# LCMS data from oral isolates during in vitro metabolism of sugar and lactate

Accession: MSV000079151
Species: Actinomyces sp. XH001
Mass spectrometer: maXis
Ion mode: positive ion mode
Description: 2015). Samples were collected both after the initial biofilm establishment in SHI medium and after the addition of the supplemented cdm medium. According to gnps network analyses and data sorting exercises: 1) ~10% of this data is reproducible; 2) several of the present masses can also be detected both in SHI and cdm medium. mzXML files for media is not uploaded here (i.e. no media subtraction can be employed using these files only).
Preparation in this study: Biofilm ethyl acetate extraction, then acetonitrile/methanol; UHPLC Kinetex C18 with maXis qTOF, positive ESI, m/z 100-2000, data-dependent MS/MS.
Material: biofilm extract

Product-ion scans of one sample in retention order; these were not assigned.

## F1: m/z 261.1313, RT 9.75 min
High [> 50 %]: [261.1300]
Mid [10–50 %]: [259.2823]
Low [≤ 10 %]: [256.9258 241.0719 240.9421 237.0287 219.2103 203.1419 163.1418 157.1006]

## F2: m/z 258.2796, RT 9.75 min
High [> 50 %]: [258.2781 256.2982]
Mid [10–50 %]: [225.0893 157.0407 100.9354]
Low [≤ 10 %]: [215.1132 185.9251 172.0347 160.9504 158.9268]

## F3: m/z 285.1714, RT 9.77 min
High [> 50 %]: [203.0918 137.0085 121.0141]
Mid [10–50 %]: [238.0990 237.0997 221.1012 219.0868 204.0914 153.0005 118.9960]

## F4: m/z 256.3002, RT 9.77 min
High [> 50 %]: [256.2990]
Mid [10–50 %]: [199.1003 147.1145 130.9984 119.0889 111.9897]
Low [≤ 10 %]: [213.0806 209.0531 207.0981 201.0031]

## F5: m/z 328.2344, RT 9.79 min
High [> 50 %]: [326.1652 303.1819 203.0943 137.0085]
Mid [10–50 %]: [305.1892 304.1837 285.1696 221.1061 221.0794 153.0040]

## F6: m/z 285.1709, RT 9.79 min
High [> 50 %]: [203.0897 137.0088 121.0131]
Mid [10–50 %]: [285.1697 221.0977 204.0902 155.0185 153.0031 138.0089 104.9805]

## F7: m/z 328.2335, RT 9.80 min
High [> 50 %]: [328.2318 157.1056]
Mid [10–50 %]: [326.2133 303.1757 286.1742 239.1075 122.0169 121.0113 104.9801 99.9879]

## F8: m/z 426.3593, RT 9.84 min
High [> 50 %]: [426.3568]
Mid [10–50 %]: [405.2329 389.8980 373.0449 344.0267 338.2058 319.9492 319.1950 294.9445 181.0271]

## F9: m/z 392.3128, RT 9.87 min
High [> 50 %]: [392.3114]
Mid [10–50 %]: [390.2956 371.7390 355.0698 348.9996 328.9966 241.0595 194.1109]
Low [≤ 10 %]: [350.1815 327.0436]

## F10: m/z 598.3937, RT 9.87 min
High [> 50 %]: [598.3934]
Mid [10–50 %]: [596.3866 595.8566 570.6583 508.0301 343.9270 318.2214 301.1376 243.1529 216.1010]

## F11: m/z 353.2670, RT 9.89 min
High [> 50 %]: [353.2632]
Low [≤ 10 %]: [351.2511 335.2498 334.2085 329.8857 329.0043 310.0486 285.1090 221.0321 184.0718]

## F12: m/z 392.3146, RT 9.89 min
High [> 50 %]: [392.3109]
Mid [10–50 %]: [390.2984 371.2730 355.9440 313.2121 271.8553 269.9391 253.1469]
Low [≤ 10 %]: [257.0725 121.0975]

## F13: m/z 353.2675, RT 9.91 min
High [> 50 %]: [353.2649]
Low [≤ 10 %]: [351.2585 333.2995 313.2162 312.0422 310.0381 305.1794 264.2602 184.0740 113.9696]

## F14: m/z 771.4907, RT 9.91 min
High [> 50 %]: [771.4816]
Low [≤ 10 %]: [768.0017 745.1207 603.0142 529.3956 466.5455 404.3772 369.9452 365.2215 353.2606]

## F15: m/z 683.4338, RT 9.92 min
High [> 50 %]: [683.4352]
Mid [10–50 %]: [642.0941 621.8671 613.9321 611.3226 439.3060 377.1225 355.1934 353.2629 334.9001]

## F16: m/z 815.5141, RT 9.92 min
High [> 50 %]: [815.5170]
Mid [10–50 %]: [451.8075 337.2058 185.0766 184.0711]
Low [≤ 10 %]: [716.7450 485.3488 390.8454 380.1819 283.2738]

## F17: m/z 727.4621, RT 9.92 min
High [> 50 %]: [727.4589]
Mid [10–50 %]: [685.9980 673.9531 645.0123 589.5543 542.4866 419.1696 348.2958 216.9941 147.9872]

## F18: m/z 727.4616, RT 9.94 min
High [> 50 %]: [727.4584]
Mid [10–50 %]: [589.5807]
Low [≤ 10 %]: [641.1365 534.8682 487.2625 480.1194 346.9008 308.2955 213.1097 135.0011]

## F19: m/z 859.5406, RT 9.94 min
High [> 50 %]: [859.5346]
Mid [10–50 %]: [413.8490]
Low [≤ 10 %]: [830.7173 824.4653 771.4640 703.8196 590.5006 574.1579 454.4809 327.2379]

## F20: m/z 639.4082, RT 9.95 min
High [> 50 %]: [639.4035]
Low [≤ 10 %]: [613.9422 478.8599 455.3426 445.8669 353.2641 287.1458 264.2603 210.9652 184.1006]

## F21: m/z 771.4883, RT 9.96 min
High [> 50 %]: [771.4837]
Low [≤ 10 %]: [620.8853 614.7613 556.2690 546.8744 494.7861 419.2228 410.8828 380.7450 301.1530]

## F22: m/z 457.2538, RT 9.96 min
High [> 50 %]: [457.2525]
Mid [10–50 %]: [418.0229 346.6563 286.1471 285.1368 236.1622 221.1759 187.1674 178.1219 151.0951]

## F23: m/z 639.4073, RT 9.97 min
High [> 50 %]: [639.4076]
Mid [10–50 %]: [328.2397]
Low [≤ 10 %]: [617.3398 502.2378 407.3927 342.2130 244.1253 199.1228 199.0863 183.0490]

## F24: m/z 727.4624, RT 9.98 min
High [> 50 %]: [727.4572]
Low [≤ 10 %]: [724.9955 590.5635 584.0428 460.8801 409.2545 385.1809 309.2923 184.0725 149.9572]

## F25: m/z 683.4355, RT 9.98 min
High [> 50 %]: [683.4306]
Low [≤ 10 %]: [597.1691 582.8987 464.2058 463.9743 383.3278 331.1775 295.1188 232.0940 214.1132]

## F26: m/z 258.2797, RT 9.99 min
High [> 50 %]: [258.2773]
Low [≤ 10 %]: [241.1955 219.1337 215.0811 201.0963 199.1452 198.9936 185.9360 149.0423 118.9196]

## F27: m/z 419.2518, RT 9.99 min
High [> 50 %]: [419.2482]
Mid [10–50 %]: [359.2257 353.2000 347.1751 328.2396 240.8402 152.0605 111.0754]
Low [≤ 10 %]: [384.2011 347.2604]

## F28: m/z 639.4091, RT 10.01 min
High [> 50 %]: [639.4062]
Mid [10–50 %]: [327.2287]
Low [≤ 10 %]: [567.3113 553.3025 328.2266 325.2177 280.1240 244.1239 243.0659 199.0958]

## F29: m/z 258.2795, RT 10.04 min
High [> 50 %]: [258.2777]
Mid [10–50 %]: [236.9430 211.1358 191.0729 168.8882 154.9404 117.0971]
Low [≤ 10 %]: [256.2596 233.9381 187.9278]

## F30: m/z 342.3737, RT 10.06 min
High [> 50 %]: [342.3734]
Mid [10–50 %]: [340.1967 324.3510 307.2622 230.2457 226.2471 199.1397 128.9497]
Low [≤ 10 %]: [318.1115 231.0311]

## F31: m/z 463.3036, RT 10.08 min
High [> 50 %]: [463.3018]
Mid [10–50 %]: [337.1566]
Low [≤ 10 %]: [386.1776 312.9044 245.1244 231.0009 183.1029 155.0693 150.1281 111.0431]

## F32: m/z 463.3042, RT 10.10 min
High [> 50 %]: [463.3014]
Low [≤ 10 %]: [444.0619 398.0313 337.1553 218.0774 199.0949 180.9602 171.0651 140.0811 116.9937]

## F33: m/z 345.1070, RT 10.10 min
High [> 50 %]: [345.1062]
Mid [10–50 %]: [343.2213 327.2417 285.9567 284.0583 241.7430 240.0903 204.0649 156.1401]
Low [≤ 10 %]: [282.9492]

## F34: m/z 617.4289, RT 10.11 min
High [> 50 %]: [617.4282 557.1575 540.0040 455.9871 415.9748 351.9641 291.2299]
Mid [10–50 %]: [558.0025 477.9877 142.9991]

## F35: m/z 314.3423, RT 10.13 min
High [> 50 %]: [314.3404]
Low [≤ 10 %]: [292.6914 292.3050 247.2394 232.9833 231.9122 213.0458 198.9612 177.1634 163.1063]

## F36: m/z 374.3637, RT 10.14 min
High [> 50 %]: [374.3624]
Mid [10–50 %]: [326.3382 122.0785]
Low [≤ 10 %]: [349.0057 339.9928 329.0081 321.0002 184.0844 141.0164 119.0824]

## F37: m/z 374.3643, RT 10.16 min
High [> 50 %]: [374.3605]
Mid [10–50 %]: [368.1561 326.3384]
Low [≤ 10 %]: [372.2531 372.2034 346.9638 337.2973 275.7974 165.0258 162.9507]

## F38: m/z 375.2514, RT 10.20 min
High [> 50 %]: [375.2505]
Low [≤ 10 %]: [339.2189 327.3495 317.1678 303.1594 187.0720 185.1065 184.0709 153.0831 88.0732]

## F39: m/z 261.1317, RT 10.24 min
High [> 50 %]: [261.1308]
Mid [10–50 %]: [259.2825]
Low [≤ 10 %]: [254.9361 240.1335 222.1848 207.0581 206.9321 203.1420 166.8666 122.1049]

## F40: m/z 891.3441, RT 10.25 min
High [> 50 %]: [622.0293 270.3138]
Mid [10–50 %]: [623.0349]
Low [≤ 10 %]: [868.2504 553.4423 550.1558 288.9191 271.3208 208.9783 193.0753]

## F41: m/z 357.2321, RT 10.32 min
High [> 50 %]: [339.3456 339.2190 338.3419]
Mid [10–50 %]: [355.3212 297.1838 279.3018 258.0850 247.2320 206.1968 100.0858]

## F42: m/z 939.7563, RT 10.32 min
High [> 50 %]: [639.4848]
Mid [10–50 %]: [640.4890 375.2369 358.2287 357.2288 339.2188 323.2537]
Low [≤ 10 %]: [641.4911 345.2360 340.2202]

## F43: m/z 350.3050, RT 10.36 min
High [> 50 %]: [350.3036]
Mid [10–50 %]: [337.9996 332.0946 264.2651 238.8861 229.9223 184.0701 136.1180 133.1002 108.0921]

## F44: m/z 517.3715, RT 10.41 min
High [> 50 %]: [517.3701]
Mid [10–50 %]: [470.8845 452.9506 436.3413 385.1692 290.1551 250.1792 194.9409 173.0779 96.0806]

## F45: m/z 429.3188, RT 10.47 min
High [> 50 %]: [429.3175]
Mid [10–50 %]: [427.2518 426.8076 407.2073 123.1187]
Low [≤ 10 %]: [410.3385 330.9713 323.9416 226.9551 198.9375]

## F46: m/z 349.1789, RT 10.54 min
High [> 50 %]: [349.1765]
Low [≤ 10 %]: [318.9962 309.1841 300.9116 265.1446 265.1057 264.2897 262.2618 136.9321 124.9963]

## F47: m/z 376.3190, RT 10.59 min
High [> 50 %]: [376.3163]
Mid [10–50 %]: [374.3668 358.7470 329.2176 322.3066 312.9185 271.1554 199.0217 175.9515 145.1011]

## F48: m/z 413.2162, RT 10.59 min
High [> 50 %]: [413.2125]
Mid [10–50 %]: [411.1168 405.0702 399.2195 396.4606 380.7683 369.2224 319.1772 298.1284 271.1555]

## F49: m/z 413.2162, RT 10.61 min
High [> 50 %]: [413.2128]
Mid [10–50 %]: [392.1098 371.1753 355.0624 259.1991 254.1613 248.0684 213.1273 166.9875 104.1051]

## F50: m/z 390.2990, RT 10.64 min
High [> 50 %]: [390.2983]
Mid [10–50 %]: [370.2566]
Low [≤ 10 %]: [388.2809 371.2588 351.2327 337.6740 330.0016 230.1275 149.0229 136.9354]

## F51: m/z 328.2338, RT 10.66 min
High [> 50 %]: [328.2311]
Mid [10–50 %]: [286.3083 214.8799 119.0859]
Low [≤ 10 %]: [297.6826 289.1695 287.3145 211.1648 171.0157 121.1042]

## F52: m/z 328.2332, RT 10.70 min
High [> 50 %]: [328.2347]
Mid [10–50 %]: [326.3747 319.7606 319.2555 287.3232 287.2370 286.3109 215.1805 187.9988 175.8116]

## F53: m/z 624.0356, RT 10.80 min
High [> 50 %]: [622.0301]
Mid [10–50 %]: [540.0042]
Low [≤ 10 %]: [477.9876 475.9903 393.9667 322.2705]

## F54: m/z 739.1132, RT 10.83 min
High [> 50 %]: [739.1158 172.1143 116.0528]
Mid [10–50 %]: [682.5109 680.7755 401.0205 246.9038 184.0681 174.1085 173.1199]

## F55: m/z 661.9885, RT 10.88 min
High [> 50 %]: [659.9852]
Mid [10–50 %]: [639.8176 574.7833 557.2790 494.8838 460.8036 376.3218 300.0249 172.1106 123.1143]

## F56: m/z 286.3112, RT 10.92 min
High [> 50 %]: [286.3106]
Mid [10–50 %]: [284.3308]
Low [≤ 10 %]: [284.2833 269.2350 215.1792 206.8778 193.0837 185.0823 104.0666 99.0787]

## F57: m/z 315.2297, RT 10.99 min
High [> 50 %]: [315.2285]
Mid [10–50 %]: [298.1457 293.1326 269.2173 268.0462 247.2386 229.1114 214.9150 210.9336 210.1366]

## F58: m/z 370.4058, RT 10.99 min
High [> 50 %]: [370.4022]
Mid [10–50 %]: [368.3208 347.8915 341.2383 331.0185 327.2243 309.9999 309.1735 202.2269 161.1299]

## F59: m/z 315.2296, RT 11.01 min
High [> 50 %]: [315.2302]
Mid [10–50 %]: [266.0915 168.9840 161.1198 150.0305 149.0594 109.1063]
Low [≤ 10 %]: [296.1284 253.0679 227.1184]

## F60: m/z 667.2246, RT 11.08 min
High [> 50 %]: [345.1055]
Mid [10–50 %]: [346.1091 156.1381]
Low [≤ 10 %]: [347.1086]
